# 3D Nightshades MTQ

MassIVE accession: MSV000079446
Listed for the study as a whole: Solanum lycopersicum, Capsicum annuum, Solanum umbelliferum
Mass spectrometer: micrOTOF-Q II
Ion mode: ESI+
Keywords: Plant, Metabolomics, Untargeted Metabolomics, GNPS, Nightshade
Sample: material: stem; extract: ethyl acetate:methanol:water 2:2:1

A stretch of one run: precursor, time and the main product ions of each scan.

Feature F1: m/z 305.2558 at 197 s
93.0660(35)
94.0723(23)
95.0864(22)
105.0690(84)
107.0845(70)
119.0841(98)
121.1010(43)
133.1018(18)
135.1167(47)
143.0851(21)
145.1018(48)
147.1180(100)
159.1157(34)
161.1350(24)
201.1655(41)
215.1834(21)
269.2308(18)
287.2398(30)

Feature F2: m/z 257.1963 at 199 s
91.0515(16)
93.0676(36)
96.0791(13)
122.1070(7)
124.1140(100)
125.1131(7)
140.1054(11)
222.1410(5)
223.1580(6)

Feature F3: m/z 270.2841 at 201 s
95.0830(4)
105.0746(11)
121.1001(6)
124.1115(10)
131.0856(12)
133.1048(6)
145.1021(6)
147.0560(4)
147.1313(4)
157.1055(13)
159.1160(7)
161.1311(5)
173.1345(12)
185.1352(7)
226.0605(5)
243.0932(7)
252.1928(6)
270.2820(100)

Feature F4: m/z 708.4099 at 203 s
96.0806(8)
124.1140(53)
125.1173(5)
142.1240(15)
238.1460(7)
239.1530(3)
442.3325(100)
443.3354(32)
444.3454(24)
445.3494(7)
460.3425(15)
461.3464(4)

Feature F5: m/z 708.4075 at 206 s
93.0685(6)
96.0795(16)
124.1139(100)
125.1170(8)
140.1086(3)
142.1242(39)
143.1280(3)
238.1471(16)
239.1531(7)
424.3277(4)
442.3313(71)
443.3343(21)
444.3461(48)
445.3501(17)
460.3433(18)
461.3471(6)
622.3945(4)
664.4013(5)

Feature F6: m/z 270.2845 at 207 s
91.0578(4)
93.0671(7)
107.0874(9)
119.0858(4)
121.0293(5)
124.1147(24)
133.0979(7)
145.1027(6)
157.1067(7)
184.0494(4)
187.1416(5)
198.1469(6)
199.1492(7)
224.1649(4)
266.2154(5)
270.2816(100)

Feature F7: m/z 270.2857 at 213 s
93.0677(71)
95.0852(29)
103.0515(94)
105.0727(62)
107.0851(31)
119.0867(30)
121.1034(89)
124.1112(36)
131.0505(100)
143.0887(47)
146.1042(38)
155.0841(27)
173.1374(30)
199.1494(34)
200.0912(29)
215.1797(49)

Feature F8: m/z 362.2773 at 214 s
91.0539(42)
93.0702(62)
95.0703(12)
110.0967(100)
124.1206(22)
157.0987(14)
167.0752(20)
360.2501(12)

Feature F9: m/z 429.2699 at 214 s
91.0536(5)
93.0662(8)
110.0993(5)
124.1128(38)
140.1098(4)
223.1580(7)
266.2166(5)
348.2377(8)
348.7516(9)
408.3096(3)
409.3124(4)
426.3359(100)
427.3392(44)
429.2685(26)

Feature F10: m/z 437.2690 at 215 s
110.0975(32)
124.0465(16)
124.1129(59)
125.1155(11)
266.2106(100)
266.7128(28)
300.7317(17)
352.2111(17)
356.2346(100)
356.7374(76)
357.2510(14)
408.3171(20)
409.3145(21)
418.3398(24)
435.2419(23)

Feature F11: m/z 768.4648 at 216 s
96.0780(13)
109.0298(9)
124.1133(100)
125.1145(11)
314.1318(7)
358.2774(19)
426.3381(94)
427.3381(34)
428.3501(77)
429.3595(17)
430.3673(7)
444.3440(38)
445.3503(7)
446.3586(10)
505.3205(11)
606.3871(7)
727.3820(15)
768.4570(43)

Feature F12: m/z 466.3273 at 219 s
158.0843(4)
199.1495(7)
209.1341(11)
211.1490(7)
213.1646(12)
225.1670(4)
227.1511(16)
229.1592(4)
243.1755(4)
293.2302(4)
295.2309(6)
319.2435(31)
320.2473(8)
337.2546(73)
338.2570(19)
412.2847(100)
413.2878(31)
430.2974(5)

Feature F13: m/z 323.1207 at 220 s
97.0343(7)
117.0357(31)
137.0601(6)
145.0299(100)
149.0608(16)
171.0255(9)
177.0561(88)
182.1188(7)
218.0028(17)
250.0325(16)
284.2894(5)
293.0330(9)

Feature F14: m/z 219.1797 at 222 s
105.0698(29)
107.0852(10)
117.0721(18)
119.0856(37)
120.0862(9)
129.0704(12)
131.0870(48)
133.1055(11)
143.0877(39)
144.0935(24)
145.1019(38)
146.1043(9)
157.1006(11)
158.1107(60)
159.1187(26)
173.1353(100)
174.1407(15)
201.1669(7)

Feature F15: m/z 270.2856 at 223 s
95.0816(21)
105.0711(40)
107.0872(44)
109.0985(45)
119.0860(100)
129.0696(37)
131.0934(27)
135.1203(23)
144.0904(29)
145.1017(47)
156.0978(21)
159.1163(50)
171.1224(19)
172.1282(27)
198.1416(35)
213.1706(31)

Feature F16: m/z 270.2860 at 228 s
93.0692(62)
105.0640(57)
119.0864(89)
121.1019(100)
135.1191(36)
159.1164(56)
200.1559(42)
201.1640(42)
213.1729(27)
215.1785(49)

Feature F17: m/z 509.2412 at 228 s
93.0672(8)
96.0550(9)
119.0900(11)
124.1190(12)
243.1100(7)
245.0683(14)
264.1864(7)
287.0370(13)
289.0558(100)
290.0592(10)
290.9742(7)
293.1042(6)
339.6682(8)
465.2495(12)
466.2463(7)
506.3409(26)
507.3015(33)
509.2379(26)

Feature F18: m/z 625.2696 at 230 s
331.9582(4)
351.0880(6)
393.9696(4)
413.9778(3)
455.9911(4)
475.9919(4)
477.9890(5)
540.0059(14)
541.0057(3)
558.0162(5)
622.0293(100)
623.0311(22)

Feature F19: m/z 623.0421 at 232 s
269.9424(7)
274.9339(7)
289.9495(10)
290.9285(8)
329.9587(7)
331.9547(19)
351.9654(9)
353.9583(6)
373.9627(6)
393.9693(21)
413.9760(12)
415.9731(12)
455.9861(21)
475.9926(25)
477.9901(31)
540.0034(100)
541.0071(10)
558.0162(27)

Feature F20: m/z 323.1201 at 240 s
117.0354(31)
119.0431(3)
134.0360(5)
145.0278(100)
146.0330(12)
149.0598(29)
150.0605(5)
177.0590(39)
178.0592(7)

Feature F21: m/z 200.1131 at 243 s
106.0654(8)
107.0729(11)
108.0438(10)
109.0521(100)
115.0482(4)
130.0803(3)
185.0865(9)
200.1101(13)

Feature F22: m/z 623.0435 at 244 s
267.9428(10)
269.9390(14)
274.9307(10)
287.9485(8)
289.9474(19)
291.9401(10)
331.9551(21)
333.9521(9)
351.9622(15)
393.9674(29)
413.9775(11)
415.9741(14)
455.9857(18)
475.9937(22)
477.9895(36)
540.0028(100)
541.0037(13)
558.0124(32)

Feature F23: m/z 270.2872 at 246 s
105.0664(47)
107.0831(100)
119.0863(44)
145.0970(31)
173.1288(17)
201.1631(22)
229.1961(36)

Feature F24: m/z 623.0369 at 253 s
125.9930(9)
267.9436(10)
269.9435(14)
289.9462(17)
290.9307(10)
329.9556(10)
331.9547(19)
351.9621(19)
393.9724(27)
413.9780(17)
415.9700(19)
455.9882(21)
475.9897(22)
477.9892(34)
540.0046(100)
541.0110(11)
558.0173(32)
623.0327(85)

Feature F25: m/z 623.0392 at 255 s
245.9361(7)
267.9414(8)
269.9435(11)
287.9512(8)
289.9483(13)
290.9353(8)
331.9558(9)
351.9641(10)
393.9734(19)
413.9771(13)
415.9709(17)
455.9916(18)
475.9972(23)
477.9892(28)
540.0051(100)
541.0048(11)
558.0184(21)
623.0331(89)

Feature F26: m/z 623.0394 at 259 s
245.9408(7)
267.9415(9)
269.9406(9)
287.9528(9)
289.9454(15)
331.9539(13)
351.9605(12)
393.9743(15)
413.9738(14)
415.9745(15)
455.9887(18)
457.9839(9)
475.9964(17)
477.9863(37)
540.0040(100)
541.0113(12)
558.0175(30)
623.0308(81)

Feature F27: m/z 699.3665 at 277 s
110.0709(28)
228.0681(22)
234.1106(16)
316.2830(19)
347.0912(43)
381.2848(21)
415.2126(14)
437.1895(100)
438.1939(56)
537.3027(84)
538.2958(59)
603.0823(13)

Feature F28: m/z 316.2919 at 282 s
91.0511(12)
93.0718(8)
95.0831(15)
105.0680(8)
108.0831(5)
110.1014(5)
121.1041(8)
136.1118(5)
136.9375(6)
250.2568(31)
262.2539(44)
263.2565(11)
268.2620(14)
280.2648(100)
281.2685(29)
298.2765(73)
299.2793(16)
316.2898(23)

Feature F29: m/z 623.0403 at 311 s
227.9300(9)
267.9410(10)
269.9402(11)
274.9360(11)
287.9480(9)
289.9485(11)
331.9554(17)
351.9636(16)
393.9710(28)
413.9769(13)
415.9728(15)
455.9860(16)
475.9934(17)
477.9885(39)
540.0028(100)
541.0035(9)
558.0130(32)
623.0323(82)

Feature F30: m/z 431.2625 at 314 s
95.0828(16)
98.9845(5)
107.0884(6)
113.0007(100)
114.0096(8)
119.0942(4)
155.0154(5)
169.0280(36)
263.2333(9)
337.2787(9)

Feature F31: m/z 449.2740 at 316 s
95.0836(7)
113.0004(17)
263.2379(5)
337.2761(100)
338.2783(20)

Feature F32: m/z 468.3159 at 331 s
112.9996(4)
296.3020(18)
297.3006(7)
327.2909(100)
328.2911(30)
329.2884(3)
337.2818(10)
407.2440(4)
449.6636(3)

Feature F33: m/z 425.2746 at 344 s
113.0004(54)
169.0286(11)
313.2767(100)
314.2799(18)

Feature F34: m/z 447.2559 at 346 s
95.0831(12)
107.0821(23)
112.9987(42)
121.1022(11)
125.0937(8)
161.1295(9)
209.0178(16)
247.2475(10)
313.2768(100)
314.2729(27)
337.2812(8)
338.2695(10)
339.2910(70)
340.2932(13)
353.2661(14)
354.2678(13)
415.2207(8)
429.2346(10)

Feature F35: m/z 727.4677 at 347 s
171.0622(1)
199.0990(1)
200.1142(1)
214.1180(1)
227.0070(1)
239.2444(1)
243.1331(1)
287.1450(1)
303.1501(1)
375.1956(1)
447.2425(1)
468.3774(1)
552.5116(2)
597.4811(1)
641.3520(1)
652.8677(1)
665.6266(1)
727.4586(100)

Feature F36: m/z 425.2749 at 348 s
95.0851(10)
107.0867(6)
109.1032(7)
113.0006(81)
121.1061(10)
135.1184(6)
149.1338(6)
169.0262(7)
177.1601(4)
191.1831(9)
203.1800(13)
210.9676(4)
217.1957(9)
231.1985(4)
257.2498(4)
311.6866(5)
313.2768(100)
314.2792(16)

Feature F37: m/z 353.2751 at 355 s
91.0542(13)
93.0691(28)
95.0867(26)
105.0682(12)
107.0877(27)
109.1013(19)
119.0851(33)
121.0976(31)
131.0849(19)
135.1176(18)
137.0947(8)
161.1353(10)
173.1353(17)
223.1719(8)
243.2141(16)
261.2242(100)
262.2243(29)
335.2658(18)

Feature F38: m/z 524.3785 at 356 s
104.1064(24)
125.0012(16)
184.0765(100)
185.0795(8)
258.1131(9)
341.3087(15)
342.3122(5)
506.3638(18)
507.3640(6)
524.3719(58)

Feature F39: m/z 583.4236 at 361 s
105.0692(13)
107.0869(10)
119.0858(18)
121.1022(15)
133.1009(19)
143.0871(10)
145.1001(13)
159.1145(20)
165.0934(9)
171.1175(11)
195.1201(9)
197.1324(12)
209.1333(14)
221.1524(13)
283.2087(9)
491.3521(100)
492.3544(38)
583.4174(34)

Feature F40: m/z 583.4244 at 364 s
105.0696(8)
107.0841(6)
119.0857(10)
121.1031(11)
133.1006(12)
143.0855(8)
145.1021(14)
157.1020(7)
183.1191(7)
195.1172(8)
197.1340(7)
207.1332(6)
209.1335(9)
221.1526(17)
249.1647(6)
364.2405(7)
491.3504(100)
492.3547(31)

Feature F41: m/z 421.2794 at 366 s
109.1033(8)
112.9999(100)
147.0879(5)
169.0276(24)
419.2682(17)

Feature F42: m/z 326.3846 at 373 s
98.9826(2)
119.0897(2)
184.2143(2)
186.2239(15)
187.2355(2)
326.3824(100)

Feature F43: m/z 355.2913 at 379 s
93.0678(25)
95.0841(94)
105.0698(14)
107.0860(11)
109.0978(20)
119.0837(21)
120.0869(10)
121.1071(20)
133.0952(12)
137.1330(20)
147.1188(26)
163.1505(15)
245.2285(59)
246.2323(22)
263.2353(100)
264.2455(26)
337.2790(71)
338.2789(19)

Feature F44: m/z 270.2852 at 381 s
107.0753(8)
118.0696(9)
130.0673(11)
144.0890(5)
170.1012(5)
182.1001(30)
183.1027(9)
196.1153(10)
214.1549(10)
226.2497(7)
268.2067(100)

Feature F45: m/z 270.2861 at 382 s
130.0611(19)
158.0996(23)
167.0664(11)
170.0934(22)
180.0783(30)
181.1017(23)
182.0966(45)
183.1077(21)
194.0884(23)
196.1102(30)
197.1158(13)
211.1465(13)
214.1582(13)
227.2607(17)
230.1387(13)
266.2008(13)
268.2078(100)

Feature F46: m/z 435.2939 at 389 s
91.0518(3)
109.1003(4)
113.0012(100)
131.0187(4)
160.0487(5)
169.0280(27)
170.0310(4)
311.3110(3)
402.2232(15)
403.2231(6)
433.2798(3)

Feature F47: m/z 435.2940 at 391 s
113.0001(100)
139.0159(5)
169.0265(44)
170.0333(3)
358.2197(3)
402.2152(10)
403.2289(6)
433.2938(11)

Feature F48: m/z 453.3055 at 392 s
113.0000(43)
169.0277(12)
341.3069(100)
342.3096(17)

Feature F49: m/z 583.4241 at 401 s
105.0676(55)
119.0847(100)
121.0996(55)
133.1010(36)
145.1013(40)
157.1027(52)
169.1017(35)
181.1174(37)
183.1151(50)
195.1153(38)
197.1322(37)
209.1362(53)
221.1460(79)
223.1513(41)
235.1518(39)
247.1495(36)
265.1923(40)
275.1828(36)

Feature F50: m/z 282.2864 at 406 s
95.0853(25)
96.0867(19)
97.0982(22)
100.0756(21)
107.0874(18)
109.1001(17)
111.0878(25)
114.0941(13)
121.1036(19)
128.1072(10)
135.1180(17)
149.1334(16)
240.2733(100)
241.2747(26)
243.2349(13)
247.2404(15)
265.2562(21)
282.2841(42)

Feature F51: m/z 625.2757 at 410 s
331.9553(4)
351.9635(3)
393.9750(4)
413.9775(3)
466.2335(3)
475.9948(6)
477.9896(8)
538.2562(11)
540.0065(17)
541.0087(4)
558.0120(5)
565.2475(7)
566.2499(5)
622.0312(100)
623.0357(24)
625.2685(6)

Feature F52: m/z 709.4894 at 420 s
95.0843(12)
107.0866(9)
113.0006(19)
121.1033(11)
133.1018(11)
169.0275(12)
184.0776(19)
261.2218(16)
263.2372(12)
335.2657(10)
337.2755(21)
338.2738(9)
575.5054(29)
576.5014(13)
597.4865(100)
598.4943(41)
599.5034(12)
601.5222(10)

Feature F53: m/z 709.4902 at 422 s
93.0696(8)
95.0830(12)
112.9995(14)
133.1021(8)
134.9850(10)
135.1158(11)
184.0794(22)
261.2241(9)
317.2436(8)
335.2585(12)
337.2786(20)
575.5060(25)
576.5130(15)
577.5092(8)
597.4879(100)
598.4921(41)
599.5002(15)
601.5175(13)

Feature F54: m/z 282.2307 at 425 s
134.0975(100)
211.1391(14)
212.1410(10)

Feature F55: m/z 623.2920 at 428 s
394.2078(30)
476.2782(24)
476.5088(39)
478.2800(40)
531.5598(62)
532.5642(32)
540.3327(99)
545.5819(100)
546.5870(36)
549.5844(43)
558.3536(43)
559.5759(50)
563.6058(58)
565.7042(47)
591.6177(93)
592.6215(33)
605.6417(25)
621.6459(36)

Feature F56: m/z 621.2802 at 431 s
446.7520(5)
447.7605(6)
474.7815(6)
475.7905(8)
487.8030(4)
533.9025(21)
534.9063(8)
561.9332(100)
562.9362(30)
563.9395(5)
589.9585(5)
593.9965(32)
594.9995(12)

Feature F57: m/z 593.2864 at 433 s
460.5065(7)
461.5164(7)
505.5339(3)
533.5801(100)
534.5834(35)
535.5844(7)
565.6192(5)

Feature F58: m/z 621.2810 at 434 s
288.1201(16)
290.1263(13)
332.1608(18)
394.2108(30)
414.2310(18)
416.2261(22)
456.2679(18)
476.2862(34)
478.2820(32)
533.5779(18)
540.3330(100)
541.3439(12)
558.3556(34)
561.5919(89)
562.5940(31)
565.7075(13)
593.6335(29)
594.6443(14)

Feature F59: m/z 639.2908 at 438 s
465.5159(15)
479.5309(6)
480.5432(12)
481.5478(10)
503.5523(5)
504.5535(6)
521.5697(8)
525.7200(5)
537.5709(9)
552.6132(6)
565.5917(100)
566.5927(38)
567.5881(12)
579.6146(7)
580.6178(17)
581.6245(12)
595.6431(6)
637.7496(9)

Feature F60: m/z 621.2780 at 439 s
394.2124(4)
475.5009(5)
476.2839(3)
478.2816(6)
533.5786(9)
540.3346(19)
558.3597(6)
561.5895(100)
562.5945(38)
563.5981(6)
589.5968(3)
593.6328(9)
594.6468(3)

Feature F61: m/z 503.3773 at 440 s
485.6560(100)
486.6508(19)
499.7308(21)
500.7544(24)

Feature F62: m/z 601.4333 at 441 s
105.1328(31)
119.1575(38)
123.1575(22)
131.1661(23)
137.1790(17)
143.1726(27)
145.1902(31)
147.1731(35)
157.1989(29)
165.1918(100)
171.2204(17)
183.2286(17)
195.2379(20)
197.2531(21)
207.2619(19)
209.2621(17)
247.3122(18)
491.6502(24)

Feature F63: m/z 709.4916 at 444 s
95.0833(15)
105.0704(8)
107.0835(7)
113.0014(11)
134.9836(11)
147.1158(7)
149.1377(8)
184.0784(14)
245.2281(12)
261.2244(14)
263.2393(8)
335.2577(12)
337.2773(17)
575.4991(25)
576.5040(11)
597.4884(100)
598.4867(58)
599.4942(17)

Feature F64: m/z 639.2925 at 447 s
421.2422(28)
466.2306(39)
492.2243(29)
503.2476(38)
504.2473(22)
507.2718(40)
508.2800(30)
535.2712(92)
536.2751(50)
537.2690(44)
552.2703(99)
553.2757(48)
561.2473(36)
579.2565(100)
580.2599(46)
595.2781(39)
621.2701(53)
622.2866(42)

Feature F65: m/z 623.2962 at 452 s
245.9385(15)
289.9414(15)
290.9330(12)
331.9606(13)
351.9663(12)
373.9711(10)
393.9695(27)
413.9805(15)
415.9709(17)
455.9925(18)
475.9969(20)
477.9898(32)
540.0062(100)
540.9993(10)
545.2526(28)
546.2540(11)
558.0147(32)
605.2654(18)

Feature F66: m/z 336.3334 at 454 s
91.0586(13)
93.0677(37)
95.0839(100)
97.1006(15)
105.0712(15)
107.0869(22)
109.1030(66)
110.1025(15)
111.0890(14)
121.1028(39)
123.1137(17)
125.0969(19)
133.1036(23)
147.1160(25)
198.2182(12)
301.2920(44)
319.3009(77)
320.2983(27)

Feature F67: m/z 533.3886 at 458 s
389.3048(3)
407.3138(100)
408.3138(16)
409.3268(3)
533.3845(13)

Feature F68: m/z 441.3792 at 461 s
95.0894(3)
125.1033(3)
135.1209(6)
147.0918(2)
149.1327(7)
177.1658(3)
205.1940(2)
215.1842(7)
219.1755(3)
233.1945(3)
235.1754(3)
261.2223(3)
263.1968(3)
271.2446(3)
286.2212(4)
287.2437(13)
423.3659(6)
441.3745(100)

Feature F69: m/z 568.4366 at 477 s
105.0676(37)
119.0868(72)
133.1023(63)
143.0852(38)
145.1028(48)
157.1028(39)
159.1175(42)
171.1184(45)
175.1521(31)
183.1183(56)
195.1183(54)
197.1360(48)
209.1331(62)
211.1501(42)
223.1492(37)
257.1924(32)
476.3629(100)
477.3662(35)

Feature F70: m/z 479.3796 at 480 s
125.0599(15)
153.0592(35)
165.0894(15)
177.0964(9)
205.1264(13)
219.1348(17)
237.1470(22)
247.1708(14)
251.1618(14)
257.1997(12)
265.1826(29)
279.1998(16)
307.2229(16)
335.2593(17)
363.3001(10)
401.3394(13)
419.3468(100)
420.3519(39)

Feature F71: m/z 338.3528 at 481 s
93.0686(38)
95.0840(55)
97.0969(49)
100.0746(52)
107.0857(37)
109.1013(27)
111.0855(39)
114.0926(38)
121.1015(58)
125.0993(26)
135.1176(44)
149.1339(24)
296.3297(49)
303.3062(99)
304.3111(23)
320.3330(19)
321.3172(100)
322.3206(21)

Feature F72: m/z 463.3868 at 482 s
123.0803(13)
125.0620(24)
127.0756(27)
139.0770(100)
140.0809(10)
151.0792(16)
177.0952(12)
301.2885(15)
319.3012(28)
320.3027(10)
347.3324(42)
348.3296(12)
399.3639(13)
417.3728(61)
418.3744(20)
427.3568(13)
445.3675(74)
446.3721(27)

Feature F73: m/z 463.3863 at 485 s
125.0613(17)
127.0741(15)
137.0643(12)
139.0766(93)
177.0935(17)
301.2877(17)
319.3011(55)
320.3036(19)
347.3317(72)
348.3339(21)
373.3108(22)
399.3649(18)
403.3586(16)
417.3728(100)
418.3764(30)
427.3567(13)
445.3671(89)
446.3698(31)

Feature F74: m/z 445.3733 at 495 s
95.0862(16)
97.1019(12)
107.0873(22)
109.0998(16)
119.0862(9)
121.1013(36)
123.0804(19)
135.1127(18)
137.0634(16)
139.0776(100)
149.1356(12)
151.0761(11)
163.1478(13)
165.0819(15)
179.0747(9)
189.1305(11)
307.3013(25)
417.3759(32)
